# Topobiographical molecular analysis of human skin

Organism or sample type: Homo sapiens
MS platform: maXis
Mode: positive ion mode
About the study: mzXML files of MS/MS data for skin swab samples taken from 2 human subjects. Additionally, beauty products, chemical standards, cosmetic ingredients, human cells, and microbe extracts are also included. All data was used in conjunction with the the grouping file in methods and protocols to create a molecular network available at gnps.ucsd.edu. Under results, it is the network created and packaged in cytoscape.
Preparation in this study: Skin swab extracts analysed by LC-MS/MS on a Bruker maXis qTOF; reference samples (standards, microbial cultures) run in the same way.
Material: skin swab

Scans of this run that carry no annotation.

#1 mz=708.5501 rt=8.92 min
365.1357 <100%>,
439.2033 <29%>,
663.4489 <22%>,
366.1371 <21%>,
664.4536 <21%>,
383.1412 <18%>,
495.2652 <12%>,
327.0750 <12%>,
384.1465 <11%>,
440.2119 <7%>

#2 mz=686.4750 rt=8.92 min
666.4634 <100%>,
328.0770 <96%>,
665.4537 <71%>,
493.3819 <65%>,
99.0793 <54%>,
283.2123 <52%>,
481.4306 <52%>,
651.5974 <52%>,
295.2603 <44%>,
680.4083 <44%>

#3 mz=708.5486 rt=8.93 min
365.1349 <100%>,
663.4545 <45%>,
439.2015 <36%>,
366.1367 <27%>,
383.1412 <26%>,
495.2652 <11%>,
664.4556 <10%>,
440.2068 <8%>,
251.0426 <8%>,
384.1462 <7%>

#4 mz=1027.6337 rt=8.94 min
365.1355 <100%>,
366.1369 <24%>,
685.4341 <14%>,
664.4498 <7%>,
686.4374 <6%>,
687.4404 <4%>,
440.2087 <3%>

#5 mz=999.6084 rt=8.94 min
337.1042 <100%>,
338.1078 <20%>,
685.4317 <15%>,
686.4317 <10%>,
339.1083 <8%>,
339.1791 <6%>,
123.0831 <5%>,
414.2641 <5%>,
687.4355 <5%>,
371.1022 <4%>

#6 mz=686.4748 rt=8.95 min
601.4931 <100%>,
666.4665 <88%>,
328.0822 <85%>,
665.4560 <83%>,
386.4349 <81%>,
152.0766 <66%>,
684.4688 <63%>,
265.0261 <59%>,
293.2084 <59%>,
243.1740 <56%>

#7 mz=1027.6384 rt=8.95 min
365.1358 <100%>,
366.1369 <24%>,
685.4354 <13%>,
664.4619 <6%>,
686.4440 <6%>,
495.2656 <4%>

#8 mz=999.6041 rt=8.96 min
337.1042 <100%>,
338.1076 <17%>,
685.4346 <12%>,
686.4478 <5%>,
339.1082 <4%>

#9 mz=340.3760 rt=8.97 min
163.0749 <100%>,
338.1082 <79%>,
105.0315 <34%>,
181.1617 <13%>,
312.8927 <10%>,
287.2047 <10%>,
338.3461 <9%>,
95.0887 <9%>

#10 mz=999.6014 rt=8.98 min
337.1038 <100%>,
338.1077 <25%>,
685.4293 <19%>,
686.4385 <8%>,
495.0791 <4%>,
701.0543 <4%>,
496.2683 <4%>,
235.1364 <4%>,
309.1826 <4%>,
297.2622 <3%>

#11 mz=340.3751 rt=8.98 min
163.0748 <100%>,
338.1098 <72%>,
105.0337 <21%>,
307.1441 <6%>,
163.1127 <5%>,
175.1533 <5%>,
295.0244 <5%>,
301.0658 <5%>,
337.1386 <5%>,
338.3372 <5%>

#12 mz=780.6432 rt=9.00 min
116.0836 <100%>,
173.1550 <81%>,
365.1378 <77%>,
778.5629 <51%>,
777.5110 <49%>,
159.1426 <48%>,
724.2281 <41%>,
777.4481 <41%>,
640.9666 <38%>,
294.9048 <36%>

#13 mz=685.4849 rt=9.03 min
665.4568 <100%>,
664.4572 <76%>,
384.1475 <66%>,
329.0795 <49%>,
441.2111 <38%>,
678.5003 <37%>,
383.1459 <36%>,
440.2047 <35%>,
608.3968 <34%>,
385.1477 <33%>

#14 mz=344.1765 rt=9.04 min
163.0756 <100%>,
105.0340 <32%>,
164.0798 <16%>,
107.9687 <15%>,
294.1335 <7%>,
192.9406 <6%>,
131.0705 <6%>,
143.9755 <6%>,
107.0821 <6%>,
119.0857 <6%>

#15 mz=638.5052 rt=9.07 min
635.9902 <100%>,
626.9721 <36%>,
636.4843 <32%>,
635.4901 <26%>,
365.1269 <21%>,
627.4757 <20%>,
301.7216 <20%>,
629.4584 <16%>,
115.1110 <15%>,
175.1307 <15%>

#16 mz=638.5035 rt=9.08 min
635.9889 <100%>,
635.4877 <88%>,
636.4899 <42%>,
173.1528 <25%>,
636.9916 <22%>,
626.9768 <18%>,
627.4731 <15%>,
115.1104 <14%>,
628.0040 <14%>,
629.4563 <11%>

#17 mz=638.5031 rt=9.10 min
635.4897 <100%>,
635.9899 <78%>,
636.4915 <40%>,
626.9767 <22%>,
636.9913 <13%>,
173.1549 <13%>,
115.1121 <10%>,
627.4769 <10%>,
231.1964 <9%>,
629.9506 <8%>

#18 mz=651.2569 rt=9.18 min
337.1038 <100%>,
338.1063 <29%>,
339.1189 <9%>,
604.5253 <7%>,
104.0546 <6%>,
346.2353 <6%>,
95.0868 <6%>,
137.0654 <6%>,
338.0521 <6%>,
407.3083 <6%>

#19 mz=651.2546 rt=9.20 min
337.1046 <100%>,
338.1049 <26%>,
323.2992 <10%>,
339.1057 <5%>,
649.5408 <5%>,
324.2955 <5%>,
648.5272 <5%>,
618.5238 <4%>,
365.1425 <4%>,
141.1292 <4%>

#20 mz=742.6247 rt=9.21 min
724.5706 <100%>,
562.5173 <73%>,
262.2523 <68%>,
725.5743 <45%>,
563.5220 <24%>,
544.5107 <22%>,
250.2528 <19%>,
263.2548 <19%>,
726.5768 <18%>,
545.5132 <12%>

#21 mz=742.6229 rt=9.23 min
724.5763 <100%>,
262.2525 <85%>,
562.5193 <62%>,
725.5856 <44%>,
563.5228 <24%>,
263.2559 <16%>,
740.5368 <16%>,
283.2623 <15%>,
280.2682 <15%>,
250.2529 <14%>

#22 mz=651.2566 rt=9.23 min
337.1032 <100%>,
338.1062 <17%>,
371.2454 <10%>,
339.1047 <9%>,
200.9572 <7%>,
339.2998 <6%>,
227.1979 <6%>,
256.2342 <6%>,
276.9132 <6%>,
458.3323 <6%>

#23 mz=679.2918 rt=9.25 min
365.1353 <100%>,
337.1046 <54%>,
366.1403 <24%>,
338.1054 <10%>,
367.1431 <6%>,
283.2602 <4%>,
233.1767 <4%>,
664.4507 <3%>

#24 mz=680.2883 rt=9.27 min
365.1357 <100%>,
337.1041 <51%>,
366.1390 <21%>,
338.1066 <14%>,
367.1488 <7%>,
643.5425 <4%>,
362.2587 <4%>,
677.4659 <4%>,
678.4668 <4%>,
677.5018 <4%>

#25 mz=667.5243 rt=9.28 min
665.0101 <100%>,
664.5087 <72%>,
665.5125 <33%>,
656.9934 <14%>,
666.0134 <13%>,
233.1768 <11%>,
656.5000 <11%>,
365.1327 <11%>,
175.1306 <9%>,
173.1510 <7%>

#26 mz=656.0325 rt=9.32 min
173.1548 <100%>,
338.1094 <70%>,
337.1036 <63%>,
115.1115 <61%>,
231.1951 <58%>,
379.2436 <55%>,
327.7644 <49%>,
234.1776 <48%>,
328.2625 <45%>,
365.7812 <45%>

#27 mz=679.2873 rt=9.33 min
365.1363 <100%>,
337.1053 <47%>,
366.1377 <21%>,
338.1044 <14%>,
251.1637 <5%>,
367.1544 <4%>,
383.1417 <4%>,
676.5494 <3%>

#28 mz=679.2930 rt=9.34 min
365.1355 <100%>,
337.1041 <41%>,
338.1082 <16%>,
366.1379 <15%>,
367.1446 <5%>,
283.2686 <4%>,
423.2759 <3%>,
663.4474 <3%>

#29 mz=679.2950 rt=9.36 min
365.1358 <100%>,
337.1048 <61%>,
366.1388 <21%>,
338.1083 <11%>,
367.1476 <7%>,
677.4453 <5%>,
676.4950 <5%>,
255.2343 <4%>,
339.1101 <4%>

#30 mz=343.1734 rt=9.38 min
163.0758 <100%>,
105.0328 <40%>,
164.0805 <12%>,
341.2750 <11%>,
169.1530 <6%>,
307.1963 <6%>,
338.8969 <6%>,
327.2128 <5%>,
341.3868 <5%>,
193.1064 <5%>

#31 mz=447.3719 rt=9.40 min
149.0246 <100%>,
167.0336 <24%>,
365.1374 <21%>,
150.0258 <11%>,
191.1111 <10%>,
226.9521 <10%>,
125.0964 <9%>,
406.3675 <8%>,
130.9818 <8%>,
338.1104 <8%>

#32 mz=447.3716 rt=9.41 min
149.0237 <100%>,
167.0331 <44%>,
150.0267 <15%>,
365.1310 <12%>,
107.9645 <9%>,
141.1638 <9%>,
151.0289 <8%>,
445.2477 <7%>,
123.0812 <6%>,
228.1729 <6%>

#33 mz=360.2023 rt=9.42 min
163.0757 <100%>,
105.0335 <52%>,
164.0770 <24%>,
106.0367 <6%>

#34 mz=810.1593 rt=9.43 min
365.1370 <100%>,
283.2657 <54%>,
173.1516 <45%>,
366.1386 <36%>,
231.1952 <33%>,
233.1746 <25%>,
806.6440 <24%>,
117.0898 <22%>,
284.2702 <22%>,
801.0881 <20%>

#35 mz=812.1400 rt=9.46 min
810.1124 <100%>,
809.6126 <78%>,
810.6190 <47%>,
173.1525 <30%>,
283.2628 <20%>,
808.6916 <19%>,
117.0917 <14%>,
174.1608 <11%>,
284.2664 <10%>,
365.1317 <9%>

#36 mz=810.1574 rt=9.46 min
283.2604 <100%>,
173.1540 <53%>,
284.2617 <37%>,
117.0916 <34%>,
291.2149 <26%>,
365.1265 <24%>,
808.6136 <24%>,
281.2479 <22%>,
299.2414 <22%>,
801.0958 <20%>

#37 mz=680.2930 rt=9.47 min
365.1349 <100%>,
337.1049 <53%>,
366.1388 <28%>,
338.1113 <19%>,
367.1400 <7%>,
677.4630 <4%>,
379.2528 <4%>,
463.3688 <3%>,
339.1130 <3%>,
133.0859 <3%>

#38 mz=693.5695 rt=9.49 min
115.1104 <100%>,
173.1511 <77%>,
685.0150 <53%>,
687.9875 <49%>,
691.4518 <39%>,
231.1923 <37%>,
309.2830 <34%>,
296.8919 <33%>,
691.1755 <33%>,
686.5049 <31%>

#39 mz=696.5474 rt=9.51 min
694.0310 <100%>,
693.5308 <96%>,
694.5328 <67%>,
685.0176 <19%>,
695.0339 <19%>,
685.5206 <18%>,
173.1552 <15%>,
117.0922 <14%>,
115.1115 <12%>,
688.4832 <12%>

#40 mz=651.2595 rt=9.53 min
337.1045 <100%>,
338.1085 <18%>,
295.1889 <9%>,
648.4839 <9%>,
339.1055 <8%>,
141.1126 <7%>,
222.1373 <6%>,
164.1122 <6%>,
282.2558 <6%>,
311.2522 <6%>

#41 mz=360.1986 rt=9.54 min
163.0754 <100%>,
105.0335 <33%>,
164.0789 <17%>,
106.0357 <3%>

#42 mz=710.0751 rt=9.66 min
365.1364 <100%>,
366.1400 <32%>,
309.2786 <15%>,
367.1428 <6%>,
310.2809 <3%>

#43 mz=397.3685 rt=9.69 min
395.3607 <100%>,
395.2402 <85%>,
338.1176 <76%>,
357.1978 <71%>,
141.1136 <61%>,
223.1608 <61%>,
137.1281 <54%>,
165.1224 <54%>,
183.1205 <54%>,
196.1313 <54%>

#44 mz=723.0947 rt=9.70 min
721.3309 <100%>,
283.2619 <67%>,
720.6389 <57%>,
381.1128 <42%>,
721.5582 <39%>,
371.2375 <22%>,
231.1931 <19%>,
310.2847 <18%>,
716.4895 <17%>,
578.3655 <17%>

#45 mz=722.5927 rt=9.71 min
283.2652 <100%>,
381.1130 <56%>,
115.1113 <53%>,
173.1545 <40%>,
720.6393 <36%>,
714.5521 <34%>,
720.2253 <30%>,
430.2797 <22%>,
116.1123 <19%>,
720.9031 <18%>

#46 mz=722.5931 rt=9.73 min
283.2662 <100%>,
714.5408 <93%>,
381.1114 <75%>,
284.2684 <50%>,
115.1114 <44%>,
231.1953 <44%>,
720.6328 <38%>,
719.6194 <35%>,
717.0331 <33%>,
174.1572 <32%>

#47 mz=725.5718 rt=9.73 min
722.5477 <100%>,
723.0526 <87%>,
723.5561 <73%>,
724.0550 <37%>,
173.1552 <22%>,
233.1740 <21%>,
269.7181 <16%>,
722.3196 <12%>,
337.0976 <11%>,
381.1078 <10%>

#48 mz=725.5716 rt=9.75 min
723.0519 <100%>,
722.5488 <92%>,
723.5557 <39%>,
724.0526 <13%>,
117.0911 <9%>,
231.1964 <7%>,
115.1109 <6%>,
714.5297 <5%>,
365.1406 <5%>,
173.1544 <5%>

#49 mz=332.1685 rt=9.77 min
149.0600 <100%>,
105.0338 <21%>,
150.0627 <10%>

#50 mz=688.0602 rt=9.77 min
309.2781 <100%>,
686.5023 <20%>,
255.2321 <13%>,
685.5140 <11%>,
310.2805 <11%>,
226.9518 <11%>,
311.2940 <10%>,
109.1058 <10%>,
349.1822 <10%>,
678.8257 <9%>

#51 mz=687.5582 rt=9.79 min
309.2762 <100%>,
310.2818 <23%>,
307.2614 <19%>,
684.6273 <12%>,
291.2723 <11%>,
235.9936 <9%>,
133.0891 <8%>,
401.2364 <8%>,
685.8271 <8%>,
137.1350 <8%>

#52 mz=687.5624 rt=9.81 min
309.2805 <100%>,
310.2793 <24%>,
307.2589 <21%>,
311.2857 <16%>,
686.0089 <15%>,
684.3442 <14%>,
522.8519 <13%>,
685.5066 <13%>,
281.2652 <12%>,
269.2455 <11%>

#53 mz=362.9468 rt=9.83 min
163.0753 <100%>,
164.0789 <51%>,
105.0334 <41%>,
226.9533 <20%>,
344.1580 <18%>,
106.0381 <16%>,
158.9619 <13%>,
165.0775 <11%>,
343.1561 <10%>,
301.8422 <8%>

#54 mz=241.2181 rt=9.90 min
225.8629 <100%>,
198.9446 <61%>,
192.9101 <55%>,
163.0808 <53%>,
239.1503 <51%>,
123.1182 <45%>,
220.8588 <43%>,
124.1197 <41%>,
141.1102 <41%>,
191.0065 <41%>
